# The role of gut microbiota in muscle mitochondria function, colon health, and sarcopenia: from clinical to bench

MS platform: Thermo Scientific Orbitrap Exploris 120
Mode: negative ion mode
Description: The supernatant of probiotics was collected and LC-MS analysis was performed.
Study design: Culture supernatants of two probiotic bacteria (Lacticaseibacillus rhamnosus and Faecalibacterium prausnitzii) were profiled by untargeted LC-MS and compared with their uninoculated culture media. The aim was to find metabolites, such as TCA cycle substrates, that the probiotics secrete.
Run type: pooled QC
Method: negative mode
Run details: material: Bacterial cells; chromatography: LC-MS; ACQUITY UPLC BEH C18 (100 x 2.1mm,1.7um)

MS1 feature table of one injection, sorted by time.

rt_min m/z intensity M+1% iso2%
2.32 335.9 5.7e5 - -
2.32 233.1 3.8e5 - -
2.32 289.1 3.5e5 - -
2.32 257.1 3.1e5 - -
2.32 278.1 2.8e5 - -
2.32 394.2 1.5e5 - -
2.34 411.2 1.1e6 22 -
2.34 346.1 8.9e5 - -
2.34 160.1 8.5e5 - -
2.34 244.1 7.0e5 - -
2.34 192.0 3.1e5 - -
2.34 183.1 3.0e5 - -
2.34 273.0 1.9e5 - -
2.35 103.0 2.5e6 - -
2.35 216.9 1.6e6 - -
2.35 431.2 1.5e6 22 -
2.35 305.9 1.2e6 - -
2.35 350.2 5.7e5 - -
2.35 444.2 1.9e5 - -
2.35 159.0 1.8e5 - -
2.35 382.1 1.7e5 - -
2.35 371.2 1.4e5 - -
2.36 170.1 7.3e5 - -
2.36 254.1 4.7e5 - -
2.36 200.1 4.7e5 - -
2.36 343.1 4.0e5 - -
2.36 145.0 1.7e5 - -
2.36 474.2 1.5e5 - -
2.37 362.1 2.3e6 15 -
2.37 653.4 1.2e6 34 -
2.37 176.0 7.6e5 - -
2.37 389.2 7.5e5 - -
2.37 364.1 7.5e5 - -
2.37 199.1 6.6e5 - -
2.37 503.2 4.7e5 - -
2.37 536.3 3.5e5 - -
2.37 212.1 2.2e5 - -
2.37 372.2 1.3e5 - -
2.37 675.3 1.0e5 - -
2.38 558.3 1.2e6 28 20
2.38 457.2 5.1e5 - -
2.38 643.4 4.2e5 - -
2.38 528.3 3.6e5 - -
2.38 505.2 3.4e5 - -
2.38 554.3 2.6e5 - -
2.38 100.0 2.3e5 - -
2.38 437.2 2.3e5 - -
2.38 562.3 1.9e5 - -
2.38 359.1 1.8e5 - -
2.38 414.2 1.8e5 - -
2.39 491.2 2.4e6 27 -
2.39 634.3 1.8e6 44 8
2.39 576.3 1.3e6 - -
2.39 329.2 1.0e6 - -
2.39 487.2 5.5e5 - -
2.39 639.3 4.4e5 - -
2.39 283.3 4.2e5 - -
2.39 448.1 4.1e5 - -
2.39 322.1 3.6e5 - -
2.39 404.2 3.2e5 - -
2.39 198.1 3.0e5 - -
2.39 399.2 3.0e5 - -
2.39 651.3 2.9e5 - -
2.39 671.3 2.6e5 - -
2.39 423.2 2.4e5 - -
2.39 167.1 2.2e5 - -
2.39 510.3 1.8e5 - -
2.39 211.1 1.5e5 - -
2.39 369.2 1.0e5 - -
2.39 181.1 9.5e4 - -
2.39 718.4 9.3e4 - -
2.39 685.3 9.0e4 - -
2.40 544.3 1.4e6 26 -
2.40 546.3 8.5e5 - -
2.40 375.2 6.9e5 - -
2.40 348.1 6.9e5 27 -
2.40 249.1 3.9e5 - -
2.40 642.4 3.6e5 - -
2.40 629.4 3.3e5 - -
2.40 463.3 3.0e5 - -
2.40 195.0 2.7e5 - -
2.40 169.1 2.7e5 - -
2.40 606.2 2.6e5 26 -
2.40 511.2 2.0e5 - -
2.40 613.3 2.0e5 - -
2.40 513.2 2.0e5 - -
2.40 373.2 1.1e5 - -
2.41 243.1 1.5e6 - -
2.41 518.3 7.2e5 - -
2.41 599.3 4.3e5 - -
2.41 475.2 3.8e5 - -
2.41 321.1 3.2e5 - -
2.41 548.3 2.8e5 - -
2.41 452.3 2.4e5 - -
2.41 532.3 2.0e5 - -
2.42 346.1 1.1e6 - -
2.42 390.2 5.1e5 - -
2.42 673.4 3.9e5 42 -
2.42 590.3 3.8e5 37 -
2.42 344.2 3.1e5 - -
